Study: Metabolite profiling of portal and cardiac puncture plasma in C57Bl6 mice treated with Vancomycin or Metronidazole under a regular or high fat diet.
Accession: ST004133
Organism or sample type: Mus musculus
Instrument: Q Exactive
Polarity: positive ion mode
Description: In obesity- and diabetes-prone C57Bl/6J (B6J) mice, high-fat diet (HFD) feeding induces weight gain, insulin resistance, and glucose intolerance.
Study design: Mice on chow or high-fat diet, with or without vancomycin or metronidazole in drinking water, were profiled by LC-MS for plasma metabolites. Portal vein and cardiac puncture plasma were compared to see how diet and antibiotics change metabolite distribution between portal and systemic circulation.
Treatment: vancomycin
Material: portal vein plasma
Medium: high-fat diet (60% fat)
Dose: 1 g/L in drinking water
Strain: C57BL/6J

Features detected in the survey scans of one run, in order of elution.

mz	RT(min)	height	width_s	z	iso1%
160.075	6.38	2.4e6	3	1	13
175.086	6.38	3.4e5	3	-	-
204.064	6.38	1.7e5	2	-	-
560.324	6.39	1.4e6	6	1	34
177.101	6.39	1.3e6	3	1	11
455.331	6.39	2.2e5	3	-	-
504.304	6.39	6.7e5	3	-	-
565.279	6.39	6.0e5	5	1	35
221.090	6.39	3.9e5	3	-	-
103.053	6.39	3.0e5	1	-	-
121.087	6.39	2.7e5	3	-	-
296.093	6.39	2.1e5	3	-	-
503.293	6.40	1.0e6	3	-	-
627.124	6.40	1.8e5	4	-	-
121.064	6.40	1.2e6	4	1	13
217.103	6.40	2.8e5	7	-	-
544.167	6.40	2.4e5	4	1	26
427.074	6.40	2.2e5	4	-	-
514.610	6.41	2.2e5	2	2	53
524.272	6.41	2.2e5	3	1	22
626.122	6.41	7.2e5	3	-	-
138.091	6.41	7.0e5	4	-	-
104.061	6.41	7.0e5	2	1	8
505.307	6.41	2.2e5	3	-	-
425.078	6.42	2.0e6	4	1	18
220.062	6.42	1.8e5	3	-	-
648.375	6.42	1.7e5	4	-	-
480.306	6.42	2.3e6	3	1	24
316.209	6.42	2.1e5	3	-	-
447.060	6.42	1.8e5	5	-	-
258.191	6.42	2.5e5	3	-	-
128.081	6.43	2.3e5	3	-	-
246.015	6.43	9.7e5	6	1	9
204.058	6.43	5.5e5	4	-	-
272.231	6.43	3.2e5	3	-	-
173.077	6.43	2.9e5	8	-	-
244.226	6.44	3.2e5	2	-	-
308.192	6.44	2.0e5	3	-	-
261.129	6.44	1.8e5	2	-	-
512.464	6.44	1.7e5	2	1	32
264.050	6.44	7.8e5	3	1	9
198.096	6.44	1.9e5	4	-	-
123.091	6.44	1.8e5	4	-	-
162.075	6.44	1.8e5	8	-	-
171.185	6.45	5.9e5	17	1	9
88.112	6.45	4.7e5	4	-	-
500.272	6.45	2.6e5	4	-	-
277.174	6.45	2.6e5	4	-	-
711.265	6.45	2.0e5	2	-	-
315.135	6.45	9.3e5	3	1	14
285.288	6.45	3.0e5	3	-	-
124.086	6.46	5.0e5	18	-	-
385.376	6.46	2.9e5	3	1	34
476.272	6.46	8.4e5	3	1	24
441.279	6.46	4.6e5	3	-	-
220.135	6.46	3.1e5	3	-	-
315.226	6.46	1.8e5	2	-	-
443.294	6.47	1.8e6	4	1	21
427.276	6.47	4.8e5	3	-	-
140.999	6.47	3.6e5	10	-	-
762.459	6.47	5.1e5	2	1	49
90.275	6.47	1.7e5	1	-	-
617.349	6.48	7.6e5	3	1	45
77.293	6.48	4.1e5	3	-	-
100.075	6.48	2.3e5	13	-	-
468.342	6.48	1.7e5	2	-	-
639.331	6.48	1.1e6	3	1	28
430.308	6.48	4.8e5	6	-	-
661.313	6.48	3.4e5	2	1	21
307.109	6.48	1.9e5	2	-	-
120.080	6.49	2.0e6	3	1	9
353.142	6.49	9.4e5	4	1	20
409.288	6.50	2.3e6	6	1	20
90.275	6.50	2.6e5	2	-	-
449.281	6.50	2.2e6	5	-	-
254.196	6.50	3.2e5	4	-	-
264.194	6.50	2.8e5	2	-	-
156.137	6.50	2.7e5	3	-	-
204.040	6.50	3.0e5	3	-	-
367.268	6.50	2.6e5	3	-	-
100.111	6.51	5.7e5	4	-	-
106.823	6.52	3.7e5	6	-	-
218.047	6.52	2.4e5	3	-	-
200.037	6.52	1.8e5	2	-	-
171.148	6.52	7.5e5	17	-	-
114.065	6.53	2.1e6	1	-	-
272.206	6.53	1.1e6	5	-	-
214.154	6.53	7.8e5	4	2	19
156.101	6.53	5.6e5	5	1	13
450.285	6.53	4.5e5	6	-	-
396.179	6.53	3.5e5	4	-	-
173.200	6.53	2.2e5	6	-	-
394.182	6.53	9.5e5	5	-	-
128.106	6.53	5.8e5	5	-	-
146.153	6.53	2.6e5	3	-	-
86.096	6.53	1.7e5	3	-	-
87.055	6.53	1.7e5	4	-	-
80.020	6.53	1.7e5	4	-	-
173.077	6.54	2.8e5	3	-	-
90.976	6.54	4.4e5	6	-	-
116.106	6.54	2.5e5	10	-	-
102.127	6.54	1.3e6	4	1	7
399.305	6.54	1.0e6	3	1	18
123.091	6.54	1.8e5	6	-	-
115.069	6.55	8.5e5	1	-	-
101.070	6.55	7.2e5	12	1	5
427.276	6.55	6.2e5	2	-	-
204.040	6.55	3.1e5	3	-	-
395.186	6.55	1.8e5	4	-	-
217.103	6.55	1.7e5	4	-	-
200.073	6.56	7.2e5	2	1	9
240.179	6.56	1.9e5	5	-	-
201.068	6.56	5.1e5	3	-	-
158.153	6.56	2.0e5	4	-	-
160.132	6.57	2.9e5	3	-	-
456.402	6.57	1.8e5	2	1	35
520.330	6.57	1.0e6	4	1	28
282.227	6.57	1.7e5	2	-	-
790.566	6.58	2.0e6	3	1	50
289.045	6.58	3.2e5	3	1	10
86.071	6.58	3.0e5	3	-	-
227.124	6.58	2.4e6	3	1	8
115.069	6.58	2.1e6	2	1	7
790.603	6.58	9.5e5	3	1	53
115.063	6.58	5.5e5	3	-	-
354.182	6.59	1.5e6	3	1	16
604.350	6.59	7.7e5	5	1	33
249.105	6.59	6.9e5	3	1	11
766.603	6.59	3.8e5	3	1	47
489.223	6.59	2.6e5	2	1	27
376.164	6.59	2.1e5	4	1	23
454.386	6.59	1.7e5	4	1	34
140.999	6.60	1.9e5	6	-	-
766.568	6.60	2.7e6	3	1	47
415.300	6.60	4.9e5	3	1	22
89.616	6.61	1.8e5	2	-	-
86.949	6.62	6.9e5	1	-	-
427.386	6.63	1.7e5	3	1	34
796.576	6.64	2.7e6	4	1	46
794.598	6.64	2.2e6	5	1	45
792.582	6.64	1.1e6	4	1	58
132.080	6.64	1.9e5	3	-	-
87.173	6.65	4.7e5	2	-	-
87.060	6.65	2.1e6	1	-	-
796.612	6.65	8.7e5	4	1	42
159.091	6.65	6.6e5	3	1	8
146.059	6.65	2.4e5	3	-	-
227.078	6.65	2.4e5	3	-	-
249.059	6.65	1.8e5	3	-	-
87.171	6.66	5.0e5	3	-	-
792.545	6.66	3.3e5	3	1	48
157.075	6.66	1.8e5	3	-	-
87.060	6.66	2.6e6	3	-	-
195.639	6.66	4.6e5	3	-	-
195.889	6.67	2.0e5	2	-	-
87.396	6.67	2.0e6	1	-	-
428.371	6.67	8.2e5	3	1	32
768.546	6.67	5.8e5	3	1	43
798.589	6.68	5.0e5	5	-	-
778.531	6.68	3.2e5	3	-	-
196.142	6.68	1.7e5	2	-	-
426.355	6.68	1.9e6	3	1	34
87.508	6.68	1.8e6	1	-	-
234.068	6.68	2.5e5	3	-	-
301.119	6.68	2.4e5	4	-	-
87.174	6.69	1.6e6	3	-	-
742.570	6.69	6.0e5	3	1	53
87.619	6.69	4.5e5	2	-	-
799.597	6.69	2.5e5	3	-	-
755.533	6.69	1.7e5	1	-	-
87.173	6.70	1.1e6	3	-	-
787.498	6.70	2.4e5	2	-	-
380.253	6.70	2.4e5	3	-	-
771.600	6.70	2.1e5	3	-	-
87.508	6.70	2.8e6	3	-	-
787.520	6.70	5.9e5	3	-	-
196.646	6.70	5.8e5	2	-	-
87.619	6.70	5.0e5	2	-	-
117.065	6.70	3.1e5	3	-	-
196.897	6.70	2.3e5	3	-	-
87.733	6.70	2.2e5	3	-	-
84.283	6.71	2.6e6	1	-	-
84.282	6.71	1.8e6	1	-	-
87.622	6.71	5.1e5	3	-	-
209.091	6.71	4.1e5	3	-	-
754.531	6.71	3.6e5	4	-	-
84.393	6.71	1.0e6	1	-	-
184.072	6.72	1.2e6	13	-	-
770.561	6.72	6.7e5	5	1	51
399.355	6.72	1.7e5	1	-	-
84.505	6.72	4.0e5	1	-	-
159.934	6.73	1.9e5	6	-	-
424.339	6.73	4.8e5	3	-	-
775.595	6.73	4.3e5	5	1	47
773.617	6.74	2.4e5	3	-	-
379.130	6.74	1.7e5	3	-	-
84.059	6.74	2.3e5	5	-	-
84.730	6.74	1.9e5	3	-	-
84.507	6.75	2.2e6	4	-	-
84.619	6.75	1.1e6	5	-	-
84.505	6.75	9.4e5	3	-	-
84.617	6.75	5.6e5	5	-	-
189.890	6.75	3.0e5	5	-	-
189.639	6.75	8.0e5	5	2	12
425.284	6.75	3.0e5	3	-	-
769.553	6.75	2.5e5	1	-	-
270.216	6.76	2.7e5	4	-	-
639.749	6.76	1.7e5	3	-	-
744.584	6.77	1.6e6	4	1	46
400.339	6.77	2.3e6	3	1	30
746.563	6.77	1.4e6	4	1	55
84.507	6.78	1.8e6	2	-	-
744.548	6.78	1.5e6	4	1	55
769.551	6.78	2.0e5	3	2	98
730.532	6.78	2.1e6	3	1	55
791.628	6.78	4.3e5	4	-	-
81.393	6.78	2.7e5	3	-	-
84.731	6.78	2.2e5	2	-	-
81.391	6.78	1.7e5	3	-	-
718.568	6.79	7.5e5	3	1	41
748.577	6.79	6.7e5	3	1	49
246.077	6.79	2.9e5	9	-	-
768.581	6.79	2.7e5	3	1	34
382.269	6.79	2.4e5	5	-	-
398.324	6.79	6.4e5	3	1	23
774.629	6.79	2.3e5	5	-	-
81.617	6.80	1.3e6	3	-	-
81.615	6.80	8.3e5	2	-	-
720.548	6.80	6.5e5	3	1	44
81.727	6.80	2.9e5	3	-	-
768.543	6.80	2.2e5	3	-	-
781.045	6.80	2.0e5	3	1	62
81.728	6.80	5.0e5	3	-	-
774.557	6.80	3.2e5	3	1	46
755.533	6.80	1.9e5	4	-	-
564.355	6.80	8.6e5	4	1	32
704.516	6.80	2.1e5	2	-	-
369.284	6.81	1.9e5	3	-	-
720.584	6.81	1.9e6	4	1	46
648.375	6.81	1.3e6	4	1	31
81.017	6.81	5.0e5	19	-	-
301.283	6.81	4.2e5	4	1	27
88.075	6.81	3.9e5	3	-	-
653.330	6.81	3.3e5	4	1	30
706.532	6.82	2.0e6	3	1	48
371.324	6.82	3.3e5	4	1	31
128.130	6.82	8.9e5	1	-	-
393.306	6.82	2.5e5	3	1	26
272.206	6.83	5.1e5	3	1	18
252.180	6.83	2.6e5	3	1	11
722.590	6.83	2.1e5	4	-	-
250.178	6.83	1.9e5	4	-	-
173.129	6.83	1.8e6	1	-	-
347.140	6.83	6.1e5	3	1	24
369.122	6.83	2.9e5	3	1	20
144.981	6.84	6.5e5	4	1	8
149.059	6.84	6.7e5	4	1	13
131.048	6.84	4.4e5	3	1	14
167.083	6.84	3.2e5	3	-	-
118.064	6.84	2.9e5	7	-	-
397.108	6.84	1.7e5	3	-	-
121.083	6.85	1.4e6	3	1	6
210.049	6.85	2.1e6	3	1	10
221.091	6.85	4.7e5	4	1	17
776.573	6.85	3.6e5	4	1	49
190.085	6.85	2.7e5	4	-	-
172.123	6.85	2.2e5	3	-	-
103.054	6.86	1.9e5	3	-	-
127.124	6.86	9.7e5	4	-	-
75.099	6.86	5.2e5	5	-	-
188.067	6.86	2.1e5	3	-	-
157.109	6.86	1.9e5	3	-	-
352.068	6.87	4.6e5	4	-	-
218.099	6.87	1.0e6	4	1	12
372.308	6.87	7.3e5	3	1	20
370.292	6.87	5.3e5	3	1	24
88.112	6.87	3.5e5	3	-	-
427.300	6.87	2.6e5	11	-	-
114.066	6.87	1.8e5	9	-	-
130.158	6.89	5.2e5	5	1	10
101.070	6.89	8.1e5	6	1	6
151.096	6.89	3.3e5	11	-	-
102.127	6.90	2.1e6	7	-	-
139.122	6.90	2.8e5	11	-	-
204.044	6.90	2.1e5	6	-	-
100.111	6.90	1.9e5	11	-	-
145.169	6.91	2.6e5	11	-	-
214.084	6.91	1.7e5	2	-	-
130.097	6.91	6.1e5	4	1	5
173.077	6.91	4.1e5	5	1	7
146.164	6.91	3.5e5	7	-	-
83.060	6.91	3.1e5	10	-	-
239.147	6.91	2.1e5	11	-	-
286.222	6.92	5.4e5	3	1	12
173.200	6.92	2.9e5	10	-	-
102.127	6.92	2.1e6	2	-	-
128.081	6.92	9.6e5	3	1	5
101.070	6.92	8.9e5	4	-	-
124.086	6.93	3.2e5	11	-	-
72.080	6.93	8.9e5	1	1	6
158.153	6.93	4.2e5	3	-	-
229.201	6.94	1.7e5	2	-	-
155.010	6.94	5.2e5	3	-	-
347.296	6.95	7.4e5	2	1	22
72.080	6.95	2.7e6	1	-	-
130.108	6.95	2.5e5	8	-	-
274.095	6.95	2.3e5	3	-	-
235.159	6.96	1.9e5	6	-	-
100.075	6.97	3.3e5	3	-	-
74.060	6.97	2.6e5	4	-	-
147.043	6.97	2.0e5	2	-	-
639.745	6.97	1.8e5	4	-	-
165.054	6.97	3.1e6	3	1	11
136.075	6.97	2.1e6	3	1	11
150.127	6.97	1.9e6	4	1	14
226.044	6.97	1.2e6	4	-	-
154.122	6.97	5.5e5	3	-	-
198.184	6.97	3.8e5	36	-	-
123.043	6.97	3.5e5	3	-	-
119.048	6.97	1.7e5	3	-	-
194.127	6.98	7.9e5	4	-	-
187.021	6.98	2.7e5	16	-	-
396.184	6.98	2.5e5	2	-	-
613.335	6.98	4.4e5	3	-	-
362.017	6.98	2.7e5	3	-	-
697.356	6.99	8.1e5	4	-	-
159.934	6.99	2.6e5	3	-	-
234.156	6.99	1.6e6	6	-	-
355.217	6.99	6.8e5	3	-	-
195.122	6.99	6.0e5	34	-	-
608.381	6.99	5.1e5	4	-	-
209.104	6.99	4.0e5	5	-	-
80.024	6.99	3.1e5	13	-	-
698.358	7.00	3.3e5	3	-	-
193.142	7.00	2.7e5	2	-	-
135.101	7.00	2.5e5	25	-	-
391.281	7.00	2.3e5	23	-	-
126.054	7.01	1.9e5	2	-	-
102.127	7.01	1.9e6	5	-	-
692.400	7.01	1.1e6	4	1	34
185.164	7.01	9.4e5	3	1	11
346.704	7.01	3.1e5	2	-	-
158.963	7.01	2.4e5	5	-	-
203.222	7.01	2.4e5	4	-	-
261.129	7.01	2.2e5	3	-	-
229.201	7.02	2.3e5	3	-	-
87.055	7.02	2.1e5	3	-	-
171.184	7.02	5.4e5	25	-	-
151.096	7.02	3.0e5	21	-	-
173.200	7.02	2.8e5	23	-	-
102.127	7.03	2.0e6	1	1	8
109.075	7.03	1.7e5	3	-	-
226.950	7.03	5.5e5	5	-	-
217.103	7.03	3.8e5	5	-	-
100.111	7.03	2.2e5	23	-	-
101.070	7.04	8.1e5	3	-	-
90.976	7.04	5.0e5	28	-	-
145.169	7.04	2.6e5	11	-	-
173.077	7.04	4.3e5	4	-	-
143.153	7.04	4.1e5	23	-	-
141.000	7.05	2.9e5	23	-	-
101.070	7.05	7.5e5	2	1	5
116.081	7.06	9.3e5	2	-	-
160.107	7.06	8.7e5	3	1	7
130.086	7.06	7.8e5	2	1	7
192.158	7.06	8.4e5	4	1	9
144.981	7.06	3.8e5	6	1	9
90.091	7.06	3.5e5	5	-	-
780.544	7.07	2.1e5	4	1	47
81.017	7.07	4.2e5	6	-	-
244.051	7.08	1.9e5	5	-	-
329.140	7.09	5.5e5	4	1	16
237.085	7.09	5.4e5	4	1	13
173.127	7.09	3.1e5	3	-	-
482.216	7.09	2.6e5	4	1	26
87.099	7.10	9.2e5	4	1	2
312.038	7.10	3.3e5	5	1	15
118.097	7.11	4.2e5	4	-	-
397.127	7.11	2.6e5	4	-	-
102.127	7.12	1.8e6	2	-	-
797.646	7.13	2.7e5	4	1	51
211.068	7.14	2.3e5	5	-	-
87.291	7.14	1.8e5	2	-	-
102.127	7.15	1.9e6	3	-	-
783.630	7.15	1.3e6	5	1	52
799.661	7.15	1.2e6	6	-	-
652.406	7.15	4.6e5	4	1	31
87.292	7.15	2.7e5	4	-	-
130.049	7.15	2.0e5	5	-	-
189.086	7.16	7.0e5	4	1	10
214.084	7.16	1.9e5	5	-	-
130.086	7.16	1.1e6	4	1	8
377.230	7.17	1.1e6	4	2	38
736.426	7.17	8.5e5	4	1	31
194.021	7.17	5.9e5	4	-	-
771.630	7.17	5.3e5	5	1	44
87.292	7.17	3.1e5	2	-	-
133.031	7.18	2.2e6	4	1	5
104.052	7.18	7.3e5	2	1	5
126.054	7.18	1.8e5	21	-	-
